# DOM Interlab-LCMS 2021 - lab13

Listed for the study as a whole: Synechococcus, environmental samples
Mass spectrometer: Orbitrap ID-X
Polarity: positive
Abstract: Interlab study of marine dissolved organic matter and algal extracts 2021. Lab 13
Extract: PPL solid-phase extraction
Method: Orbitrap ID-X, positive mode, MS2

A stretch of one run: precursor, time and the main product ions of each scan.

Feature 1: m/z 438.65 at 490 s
peaks = [(331.52, 304), (343.49, 444), (361.52, 311), (371.52, 325), (375.55, 360), (389.55, 498), (403.57, 845), (421.57, 443), (421.60, 999), (438.65, 546)]

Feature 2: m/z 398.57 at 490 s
peaks = [(289.39, 505), (303.42, 575), (321.45, 567), (331.45, 437), (335.48, 416), (349.47, 764), (363.50, 797), (363.54, 578), (381.53, 999), (381.57, 421)]

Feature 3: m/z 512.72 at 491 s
peaks = [(417.57, 563), (445.59, 562), (445.63, 483), (459.66, 578), (463.62, 693), (463.66, 565), (477.65, 876), (477.69, 999), (495.68, 719), (495.71, 651)]

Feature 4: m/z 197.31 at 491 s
peaks = [(57.09, 378), (79.13, 248), (85.15, 205), (95.14, 382), (113.17, 999), (133.23, 199), (137.23, 325), (151.26, 263), (165.25, 195), (179.28, 447)]

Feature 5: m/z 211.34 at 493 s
peaks = [(57.09, 352), (81.15, 447), (91.14, 318), (95.14, 371), (133.23, 426), (135.21, 823), (137.20, 390), (147.26, 370), (151.26, 787), (179.28, 999)]

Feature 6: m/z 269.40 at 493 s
peaks = [(107.19, 274), (121.22, 269), (135.21, 378), (149.24, 584), (163.24, 361), (177.27, 697), (191.30, 438), (205.29, 291), (209.32, 889), (237.35, 999)]

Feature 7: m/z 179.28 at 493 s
peaks = [(91.14, 423), (95.14, 415), (105.17, 376), (119.20, 450), (133.23, 488), (135.21, 723), (138.24, 289), (151.26, 510), (161.26, 306), (179.28, 999)]

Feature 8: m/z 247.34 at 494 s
peaks = [(159.24, 180), (159.27, 155), (173.27, 184), (187.30, 220), (201.33, 185), (229.35, 182), (247.38, 403), (247.41, 160), (247.46, 999), (247.49, 601)]

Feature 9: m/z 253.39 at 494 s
peaks = [(95.18, 601), (107.19, 485), (135.21, 692), (163.24, 463), (177.30, 505), (195.29, 567), (209.36, 680), (219.36, 999), (223.32, 450), (237.38, 664)]

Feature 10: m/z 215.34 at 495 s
peaks = [(67.12, 87), (91.14, 240), (93.16, 136), (95.18, 217), (109.21, 140), (119.20, 999), (137.23, 804), (147.23, 212), (165.25, 369), (201.31, 296)]

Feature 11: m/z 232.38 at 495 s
peaks = [(91.14, 155), (95.18, 164), (119.20, 999), (137.23, 931), (147.23, 212), (165.25, 709), (183.28, 199), (197.31, 281), (201.31, 786), (215.34, 294)]

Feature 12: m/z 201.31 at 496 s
peaks = [(67.12, 154), (91.14, 353), (93.16, 234), (95.18, 404), (109.21, 235), (119.20, 999), (137.23, 879), (147.23, 143), (165.25, 115), (201.31, 518)]

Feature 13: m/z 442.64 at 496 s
peaks = [(117.21, 829), (175.31, 430), (329.46, 426), (347.49, 506), (365.52, 418), (375.52, 658), (393.54, 729), (407.57, 999), (425.60, 804), (425.73, 505)]

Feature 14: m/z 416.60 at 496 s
peaks = [(289.39, 470), (307.42, 530), (321.45, 656), (339.48, 629), (349.47, 830), (353.51, 449), (367.50, 999), (381.53, 718), (381.57, 421), (399.56, 591)]

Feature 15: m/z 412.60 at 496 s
peaks = [(317.45, 721), (331.48, 387), (335.44, 412), (335.48, 502), (345.48, 588), (349.51, 408), (363.50, 769), (377.53, 985), (395.56, 999), (412.61, 382)]

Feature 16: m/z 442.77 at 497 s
peaks = [(117.21, 999), (175.31, 559), (233.41, 194), (333.46, 191), (347.49, 254), (375.52, 276), (393.54, 323), (407.57, 351), (425.60, 295), (425.73, 638)]

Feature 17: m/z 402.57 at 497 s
peaks = [(293.39, 131), (307.42, 168), (325.45, 147), (335.48, 191), (353.47, 203), (353.51, 131), (367.50, 166), (367.54, 182), (385.53, 136), (402.70, 999)]

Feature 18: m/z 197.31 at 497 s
peaks = [(67.12, 85), (91.14, 298), (93.16, 103), (95.18, 102), (109.21, 105), (119.20, 999), (123.20, 143), (137.23, 668), (147.23, 231), (165.25, 320)]

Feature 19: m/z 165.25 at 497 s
peaks = [(67.12, 175), (81.15, 81), (91.14, 561), (93.16, 103), (105.17, 91), (109.21, 92), (119.20, 999), (137.23, 678), (147.23, 241), (165.25, 290)]

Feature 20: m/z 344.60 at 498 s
peaks = [(193.24, 3), (214.37, 56), (229.41, 103), (230.42, 14), (309.44, 12), (327.47, 17), (344.60, 999)]

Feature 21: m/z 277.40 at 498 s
peaks = [(105.12, 81), (129.15, 110), (133.18, 248), (139.14, 52), (157.21, 999), (203.29, 41), (217.30, 34), (217.34, 37), (231.37, 32), (277.42, 59)]

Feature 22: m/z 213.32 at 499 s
peaks = [(93.16, 267), (107.19, 111), (111.19, 103), (117.19, 95), (135.21, 637), (139.21, 223), (153.24, 853), (163.24, 102), (181.27, 999), (199.29, 108)]

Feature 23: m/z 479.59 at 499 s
peaks = [(93.16, 189), (431.60, 178), (445.63, 380), (462.64, 216), (463.62, 256), (463.66, 409), (479.59, 999), (479.63, 324), (479.66, 599), (479.82, 263)]

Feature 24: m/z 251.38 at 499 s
peaks = [(59.11, 302), (125.15, 478), (145.25, 147), (149.24, 152), (167.24, 175), (191.30, 354), (193.28, 458), (209.32, 509), (233.35, 246), (251.38, 999)]

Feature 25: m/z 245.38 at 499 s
peaks = [(93.16, 205), (107.19, 66), (109.21, 67), (135.21, 505), (139.21, 177), (153.24, 480), (163.24, 65), (181.27, 999), (199.29, 190), (213.32, 90)]

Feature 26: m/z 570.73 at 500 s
peaks = [(103.14, 782), (113.14, 999), (131.16, 123), (163.22, 207), (173.54, 183), (243.29, 371), (261.32, 120), (293.38, 106), (503.69, 125), (535.75, 143)]

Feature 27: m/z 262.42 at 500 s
peaks = [(93.16, 99), (119.20, 39), (135.21, 324), (139.21, 96), (153.24, 248), (163.24, 46), (167.27, 41), (181.27, 999), (199.29, 166), (213.32, 331)]

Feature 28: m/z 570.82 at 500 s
peaks = [(103.14, 874), (113.14, 999), (131.16, 113), (163.22, 215), (243.29, 398), (261.32, 114), (293.38, 150), (391.47, 122), (521.72, 105), (535.75, 95)]

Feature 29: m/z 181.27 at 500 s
peaks = [(55.07, 185), (79.13, 212), (93.16, 420), (107.19, 154), (111.15, 344), (117.09, 177), (135.21, 661), (139.21, 187), (153.24, 999), (181.27, 519)]

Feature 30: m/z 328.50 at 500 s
peaks = [(138.26, 136), (191.30, 175), (219.32, 180), (233.35, 166), (251.38, 182), (261.37, 127), (279.40, 251), (293.43, 292), (311.46, 240), (328.55, 999)]
